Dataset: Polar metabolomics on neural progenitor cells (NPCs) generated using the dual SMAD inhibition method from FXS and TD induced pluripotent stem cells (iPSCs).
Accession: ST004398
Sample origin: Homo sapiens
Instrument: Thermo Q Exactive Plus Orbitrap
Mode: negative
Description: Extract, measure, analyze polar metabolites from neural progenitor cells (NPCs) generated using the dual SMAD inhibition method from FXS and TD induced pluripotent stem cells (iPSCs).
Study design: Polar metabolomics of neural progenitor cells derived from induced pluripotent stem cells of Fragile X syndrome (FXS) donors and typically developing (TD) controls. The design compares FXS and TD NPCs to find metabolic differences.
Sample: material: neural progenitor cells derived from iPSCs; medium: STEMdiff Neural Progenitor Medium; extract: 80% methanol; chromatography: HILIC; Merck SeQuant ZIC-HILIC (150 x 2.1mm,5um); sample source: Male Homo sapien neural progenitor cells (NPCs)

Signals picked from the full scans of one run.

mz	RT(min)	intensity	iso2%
108.055	8.75	7.6e5	-
214.073	8.75	7.4e5	-
166.061	8.75	7.0e5	-
139.050	8.75	6.7e5	-
117.020	8.75	6.5e5	-
158.046	8.75	6.4e5	-
191.056	8.75	6.3e5	-
94.028	8.75	5.7e5	-
115.014	8.75	5.6e5	-
205.072	8.75	5.5e5	-
179.056	8.75	5.3e5	-
76.003	8.75	5.2e5	-
176.057	8.75	4.9e5	-
156.056	8.75	4.8e5	-
165.077	8.75	4.8e5	-
135.019	8.75	4.8e5	-
151.050	8.75	4.7e5	-
177.040	8.75	4.7e5	-
104.024	8.75	4.7e5	-
135.066	8.75	4.7e5	-
119.060	8.75	4.7e5	-
158.035	8.75	4.4e5	-
174.077	8.75	4.4e5	-
164.082	8.75	4.4e5	-
159.030	8.75	4.2e5	-
199.062	8.75	4.2e5	-
255.100	8.75	4.0e5	-
149.034	8.75	4.0e5	-
185.046	8.75	4.0e5	-
162.030	8.75	3.8e5	-
158.071	8.75	3.8e5	-
199.073	8.75	3.8e5	-
203.057	8.75	3.8e5	-
176.082	8.75	3.7e5	-
169.051	8.75	3.7e5	-
89.013	8.75	3.6e5	-
143.035	8.75	3.6e5	-
174.018	8.75	3.5e5	-
188.093	8.75	3.3e5	-
213.078	8.75	3.1e5	-
217.072	8.75	3.0e5	-
100.003	8.75	2.9e5	-
172.051	8.75	2.9e5	-
215.093	8.75	2.9e5	-
207.088	8.75	2.9e5	-
117.044	8.75	2.9e5	-
219.088	8.75	2.7e5	-
218.104	8.75	2.7e5	-
180.077	8.75	2.7e5	-
115.029	8.75	2.6e5	-
190.061	8.75	2.6e5	-
89.042	8.75	2.6e5	-
189.041	8.75	2.4e5	-
158.054	8.75	2.4e5	-
126.018	8.75	2.3e5	-
201.089	8.75	2.2e5	-
172.070	8.75	2.2e5	-
129.029	8.75	2.2e5	-
155.045	8.75	2.2e5	-
212.057	8.75	2.2e5	-
72.008	8.75	2.1e5	-
215.068	8.75	2.1e5	-
194.056	8.75	2.0e5	-
181.051	8.75	2.0e5	-
139.014	8.75	1.9e5	-
127.014	8.75	1.9e5	-
246.063	8.75	1.9e5	-
144.019	8.75	1.8e5	-
112.003	8.75	1.8e5	-
258.099	8.75	1.8e5	-
152.082	8.75	1.8e5	-
217.083	8.75	1.7e5	-
218.035	8.75	1.7e5	-
125.071	8.75	1.7e5	-
139.061	8.75	1.5e5	-
167.045	8.75	1.5e5	-
167.035	8.75	1.4e5	-
98.972	8.75	1.3e5	-
243.075	8.75	1.3e5	-
276.100	8.75	1.3e5	-
101.034	8.75	1.2e5	-
280.036	8.77	6.6e5	-
211.073	8.77	4.0e5	-
228.064	8.77	3.9e5	-
230.068	8.77	3.3e5	-
548.191	8.77	3.0e5	-
106.048	8.77	2.6e5	-
264.100	8.77	2.3e5	-
158.081	8.77	1.7e5	-
379.089	8.77	1.7e5	-
427.125	8.77	1.6e5	-
226.084	8.77	1.4e5	-
308.127	8.77	1.2e5	-
245.062	8.79	4.3e5	-
137.071	8.79	1.5e5	-
301.065	8.79	1.4e5	-
329.060	8.80	2.2e5	-
74.992	8.82	2.6e5	-
182.963	8.82	1.6e5	-
153.066	8.82	1.4e5	-
